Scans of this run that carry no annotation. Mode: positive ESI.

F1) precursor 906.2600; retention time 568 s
**strong (over 30%)** 906.258
**medium (5 to 30%)** 355.071, 429.089
**weak (up to 5%)** 207.029, 221.085, 267.000, 281.052, 295.104, 341.017, 415.028, 429.132, 503.106, 651.151, 846.515

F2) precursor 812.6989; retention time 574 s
**strong (over 30%)** 197.080, 795.628
**medium (5 to 30%)** 149.132, 237.111, 263.129, 551.503, 713.551, 777.620
**weak (up to 5%)** 163.148, 177.163, 203.180, 231.101, 251.127, 599.555, 763.602

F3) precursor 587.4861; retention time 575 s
**strong (over 30%)** 455.390, 587.485
**medium (5 to 30%)** 171.119, 552.510
**weak (up to 5%)** 115.055

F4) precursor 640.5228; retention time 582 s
**strong (over 30%)** 241.089, 297.148, 353.215, 511.380, 567.444, 623.506
**medium (5 to 30%)** 199.078, 255.137, 353.198, 367.353, 623.468, 640.516
**weak (up to 5%)** 250.183, 605.533

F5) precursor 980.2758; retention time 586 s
**strong (over 30%)** 963.722, 980.281
**medium (5 to 30%)** 281.052, 355.074, 429.089, 503.105
**weak (up to 5%)** 207.033, 221.086, 291.233, 503.133, 655.497

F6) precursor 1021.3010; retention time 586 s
**strong (over 30%)** 1021.296
**medium (5 to 30%)** 848.664
**weak (up to 5%)** 59.061, 59.072, 795.641, 847.661

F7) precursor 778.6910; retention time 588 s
**strong (over 30%)** 743.617, 778.681
**medium (5 to 30%)** 221.047, 473.329, 479.407, 481.425, 505.425, 507.442, 519.437, 725.612, 761.637
**weak (up to 5%)** 461.297, 521.456, 533.458, 535.470, 549.489, 561.484, 563.503, 575.505, 577.518

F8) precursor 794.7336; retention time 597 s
**strong (over 30%)** 494.430, 495.434, 496.444, 497.451, 520.443, 521.448, 549.480, 576.507, 577.511, 578.524, 579.524
**medium (5 to 30%)** 492.415, 493.425, 519.441, 522.461, 523.464, 524.474, 525.481, 547.475, 548.475, 550.494, 551.498, 553.509, 575.502, 605.542, 777.687
**weak (up to 5%)** 314.275, 604.541

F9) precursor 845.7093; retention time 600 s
**strong (over 30%)** 546.460, 547.473, 548.476, 550.492, 574.492, 600.507, 828.717
**medium (5 to 30%)** 545.458, 549.488, 571.474, 572.476, 573.489, 575.502, 576.507, 599.504, 601.516, 602.523, 810.702

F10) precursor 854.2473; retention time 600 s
**strong (over 30%)** 549.772, 849.704, 854.248
**medium (5 to 30%)** 548.786, 550.768, 613.888

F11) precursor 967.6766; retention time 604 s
**strong (over 30%)** 88.112, 885.676
**medium (5 to 30%)** 89.119, 901.695, 901.718, 901.749, 907.720

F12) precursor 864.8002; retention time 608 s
**strong (over 30%)** 864.794
**medium (5 to 30%)** 88.113
**weak (up to 5%)** 551.508, 577.520, 579.510, 579.538, 584.487, 850.719, 861.933, 861.975, 862.034

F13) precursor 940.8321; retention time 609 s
**strong (over 30%)** 940.826
**medium (5 to 30%)** 88.113
**weak (up to 5%)** 100.109, 523.472, 551.482, 564.503, 625.544, 855.722

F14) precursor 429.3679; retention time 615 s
**strong (over 30%)** 429.373
**medium (5 to 30%)** 165.091, 177.092, 191.108
**weak (up to 5%)** 57.072, 102.137, 107.090, 159.120, 163.111, 165.101, 189.120, 247.162, 401.339

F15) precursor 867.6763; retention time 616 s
**strong (over 30%)** 867.680
**medium (5 to 30%)** 851.700
**weak (up to 5%)** 88.116, 569.456, 850.740, 851.735

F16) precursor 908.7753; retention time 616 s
**strong (over 30%)** 599.507, 601.519, 881.766
**medium (5 to 30%)** 339.287, 563.495, 563.515, 597.619, 603.535, 604.835, 625.529, 635.493, 826.706, 863.734, 898.783, 898.817
**weak (up to 5%)** 577.491, 603.553, 627.532

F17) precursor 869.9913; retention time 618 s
**strong (over 30%)** 88.112, 89.125, 554.548, 573.469, 575.502, 587.524, 855.721

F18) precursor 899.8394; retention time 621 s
**strong (over 30%)** 599.503, 600.508, 601.520, 602.523, 604.539, 626.522, 882.763
**medium (5 to 30%)** 549.487, 550.492, 552.508, 575.506, 576.507, 577.519, 578.523, 597.488, 598.492, 603.534, 625.520, 628.538, 654.555, 864.752, 896.924
**weak (up to 5%)** 551.505

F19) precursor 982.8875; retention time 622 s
**strong (over 30%)** 982.874
**medium (5 to 30%)** 102.129
**weak (up to 5%)** 88.114, 100.111, 291.235, 589.513, 656.502, 796.725, 823.760, 828.732, 845.555, 909.744, 947.782, 965.739, 965.782

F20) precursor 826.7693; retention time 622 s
**strong (over 30%)** 826.765
**medium (5 to 30%)** 525.474, 526.477, 527.482, 551.495, 552.495, 553.503, 579.527, 580.530, 581.528
**weak (up to 5%)** 524.471, 550.486, 554.516, 555.521, 578.516, 578.538

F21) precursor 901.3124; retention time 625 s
**strong (over 30%)** 601.517, 602.521, 603.532, 604.537
**medium (5 to 30%)** 578.521, 579.523, 627.524, 883.762, 884.775, 901.309
**weak (up to 5%)** 580.527

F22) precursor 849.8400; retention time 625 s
**strong (over 30%)** 549.487, 550.489, 551.501, 552.504, 575.501, 576.505, 578.520
**medium (5 to 30%)** 547.471, 548.474, 577.517, 603.533, 604.537, 832.744
**weak (up to 5%)** 847.064

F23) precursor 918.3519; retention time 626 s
**strong (over 30%)** 613.890, 918.350
**medium (5 to 30%)** 612.884, 614.897

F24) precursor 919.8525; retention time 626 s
**strong (over 30%)** 613.890, 614.895, 615.899
**medium (5 to 30%)** 919.848

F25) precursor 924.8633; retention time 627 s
**strong (over 30%)** 577.518, 603.533, 625.518, 651.532, 907.773
**medium (5 to 30%)** 203.178, 269.227, 287.237, 313.253, 339.287, 623.501, 627.532
**weak (up to 5%)** 341.303, 921.845

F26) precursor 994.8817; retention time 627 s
**strong (over 30%)** 994.876
**medium (5 to 30%)** 88.113, 922.303
**weak (up to 5%)** 102.129, 922.257, 936.816

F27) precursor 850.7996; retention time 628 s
**strong (over 30%)** 551.500, 552.505, 553.508, 576.505, 577.511
**medium (5 to 30%)** 548.474, 549.483, 550.489, 575.501, 578.522, 579.527, 605.543
**weak (up to 5%)** 833.752

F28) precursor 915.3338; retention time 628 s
**strong (over 30%)** 610.872, 611.878, 612.884, 915.331
**medium (5 to 30%)** 609.865, 613.890

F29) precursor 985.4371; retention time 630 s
**strong (over 30%)** 88.113, 102.127
**medium (5 to 30%)** 103.131

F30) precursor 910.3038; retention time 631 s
**strong (over 30%)** 910.299
**medium (5 to 30%)** 605.841, 606.852, 607.862, 608.854, 609.872, 610.872, 611.876
**weak (up to 5%)** 341.021, 604.818, 606.812, 612.881, 628.546, 629.540, 650.518, 651.533, 652.525, 892.770, 892.821, 893.779

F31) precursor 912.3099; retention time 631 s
**strong (over 30%)** 912.315
**medium (5 to 30%)** 591.534, 607.854, 608.860, 609.867, 610.874, 611.880, 612.887
**weak (up to 5%)** 287.237, 565.516, 606.846, 611.498, 613.516, 613.896, 625.524, 627.537, 639.538, 653.551, 895.779

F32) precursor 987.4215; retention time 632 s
**strong (over 30%)** 905.755, 987.426
**medium (5 to 30%)** 88.113

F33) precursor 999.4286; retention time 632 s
**strong (over 30%)** 999.427
**medium (5 to 30%)** 100.112, 102.131, 601.521, 613.901, 893.762, 916.834, 939.719
**weak (up to 5%)** 88.110, 102.138, 116.137, 116.146, 603.529, 829.718, 914.732, 917.763, 931.805, 933.810

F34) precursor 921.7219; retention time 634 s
**strong (over 30%)** 88.113
**medium (5 to 30%)** 89.117, 855.737

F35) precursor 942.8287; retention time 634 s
**strong (over 30%)** 857.752, 942.826
**medium (5 to 30%)** 577.517, 627.534, 653.557, 882.764, 925.818
**weak (up to 5%)** 629.553, 909.788

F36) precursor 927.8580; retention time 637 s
**strong (over 30%)** 580.537, 605.551, 606.552, 625.517, 626.523, 628.537, 654.553, 910.793
**medium (5 to 30%)** 203.179, 287.237, 313.258, 314.258, 339.289, 341.306, 577.519, 578.519, 579.534, 604.538, 627.533, 653.548, 924.854
**weak (up to 5%)** 269.228, 288.241, 342.308, 603.533, 892.780

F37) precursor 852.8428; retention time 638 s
**strong (over 30%)** 552.506, 553.509, 578.522, 579.525
**medium (5 to 30%)** 550.492, 551.500, 577.519, 580.536, 581.539, 607.555
**weak (up to 5%)** 606.549

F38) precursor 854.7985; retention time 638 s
**strong (over 30%)** 854.798
**medium (5 to 30%)** 552.508, 553.511, 554.515, 555.511, 578.525, 579.528, 580.529, 581.534
**weak (up to 5%)** 551.483, 551.507, 552.486, 577.506, 582.548, 837.790

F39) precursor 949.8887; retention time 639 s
**strong (over 30%)** 949.888
**medium (5 to 30%)** 88.113, 613.892, 645.946
**weak (up to 5%)** 89.115, 102.128, 612.881, 644.955, 646.951, 830.712, 881.758, 881.792, 946.857

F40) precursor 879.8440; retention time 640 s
**strong (over 30%)** 577.511, 578.519, 579.526, 580.531, 581.541, 604.539, 605.542, 606.544
**medium (5 to 30%)** 576.507, 582.545, 603.535, 862.786
**weak (up to 5%)** 575.504

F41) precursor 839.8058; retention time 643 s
**strong (over 30%)** 538.490, 552.507, 565.521, 566.522, 580.537
**medium (5 to 30%)** 537.488, 551.499, 579.534, 594.555

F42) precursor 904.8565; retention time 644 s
**strong (over 30%)** 602.522, 603.529, 604.539, 605.544, 606.553, 607.560
**medium (5 to 30%)** 575.504, 580.538, 581.543, 601.522, 630.554, 631.557, 887.797
**weak (up to 5%)** 579.531

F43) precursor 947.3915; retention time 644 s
**strong (over 30%)** 947.387
**medium (5 to 30%)** 88.114, 610.865, 611.877, 642.919, 642.951, 643.932, 644.945, 645.929, 865.746
**weak (up to 5%)** 100.110, 100.123, 610.901, 611.971, 612.864, 619.608, 641.939, 643.532, 676.517, 864.750, 889.778

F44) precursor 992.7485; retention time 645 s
**strong (over 30%)** 907.774, 992.760
**medium (5 to 30%)** 934.762, 934.800, 975.854
**weak (up to 5%)** 100.112, 617.554, 693.590, 910.778, 934.818, 975.812

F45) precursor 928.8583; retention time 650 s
**strong (over 30%)** 607.565, 627.533
**medium (5 to 30%)** 203.179, 269.227, 287.237, 341.306, 579.534, 605.550, 655.567, 911.806

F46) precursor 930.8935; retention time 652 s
**strong (over 30%)** 603.536, 631.567
**medium (5 to 30%)** 575.504, 577.521, 605.552, 629.552, 633.583, 657.584, 913.823
**weak (up to 5%)** 601.517

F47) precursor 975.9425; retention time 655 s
**strong (over 30%)** 88.113
**medium (5 to 30%)** 89.115, 127.084, 704.575, 872.765, 873.766, 874.748, 874.774, 874.803, 874.833, 909.777, 915.732, 915.803, 917.797, 972.843
**weak (up to 5%)** 579.511

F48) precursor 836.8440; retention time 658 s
**strong (over 30%)** 537.523, 563.538
**medium (5 to 30%)** 551.501, 577.519, 591.569, 819.779

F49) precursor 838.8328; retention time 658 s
**strong (over 30%)** 538.527, 539.531, 564.542, 565.546
**medium (5 to 30%)** 537.525, 563.538, 578.521, 579.525, 593.578, 821.788
**weak (up to 5%)** 552.507, 553.506

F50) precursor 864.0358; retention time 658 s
**strong (over 30%)** 563.539, 564.543, 589.556, 590.558
**medium (5 to 30%)** 577.519, 578.521, 846.799

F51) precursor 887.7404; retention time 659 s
**strong (over 30%)** 601.519, 602.522
**medium (5 to 30%)** 603.534, 604.535, 630.553, 887.734
**weak (up to 5%)** 629.553, 870.801

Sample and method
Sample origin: Homo sapiens
Material: plasma
Dataset: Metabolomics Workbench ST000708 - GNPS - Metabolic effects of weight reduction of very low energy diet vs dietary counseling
